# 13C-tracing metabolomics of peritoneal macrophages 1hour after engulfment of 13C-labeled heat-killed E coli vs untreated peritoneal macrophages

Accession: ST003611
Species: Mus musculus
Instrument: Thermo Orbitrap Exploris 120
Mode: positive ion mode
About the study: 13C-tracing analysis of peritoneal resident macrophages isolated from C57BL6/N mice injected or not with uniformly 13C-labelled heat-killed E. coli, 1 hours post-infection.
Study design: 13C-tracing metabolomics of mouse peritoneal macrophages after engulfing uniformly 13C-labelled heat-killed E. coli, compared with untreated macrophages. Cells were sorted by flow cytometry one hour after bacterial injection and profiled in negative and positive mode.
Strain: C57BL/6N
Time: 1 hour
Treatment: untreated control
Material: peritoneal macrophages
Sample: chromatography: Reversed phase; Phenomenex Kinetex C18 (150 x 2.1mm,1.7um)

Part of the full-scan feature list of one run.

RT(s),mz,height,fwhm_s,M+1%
155,161.082,1.8e5,2,-
155,731.607,1.7e5,33,-
155,152.118,1.7e5,2,-
155,114.103,1.6e5,1,-
155,178.109,1.6e5,2,-
155,192.124,1.6e5,2,-
155,177.113,1.6e5,2,-
155,131.082,1.5e5,2,-
155,194.140,1.3e5,2,-
155,466.319,1.3e5,3,50
155,475.306,1.3e5,2,-
155,169.145,1.1e5,2,-
155,454.293,1.1e5,4,-
155,150.103,1.1e5,2,-
155,167.093,7.9e4,2,-
155,399.343,7.7e4,5,-
155,137.082,7.2e4,2,-
155,154.134,6.6e4,2,-
155,139.098,6.5e4,2,-
155,768.590,1.3e6,45,-
155,124.087,1.2e6,2,-
155,748.528,1.1e6,18,52
155,99.056,1.0e6,2,-
155,113.071,9.5e5,2,-
155,473.345,9.1e5,2,30
155,468.390,9.1e5,2,24
155,730.539,7.7e5,39,-
155,101.035,5.5e5,2,-
155,122.071,4.4e5,2,-
155,74.060,4.3e5,2,-
155,140.082,3.8e5,2,-
155,726.542,3.2e5,27,42
155,748.613,2.3e5,6,27
155,138.103,2.3e5,2,-
155,452.395,2.3e5,3,25
155,705.590,2.1e5,3,-
155,773.626,2.0e5,8,54
155,313.122,2.0e5,5,-
155,796.622,1.9e5,9,71
155,790.623,1.9e5,8,-
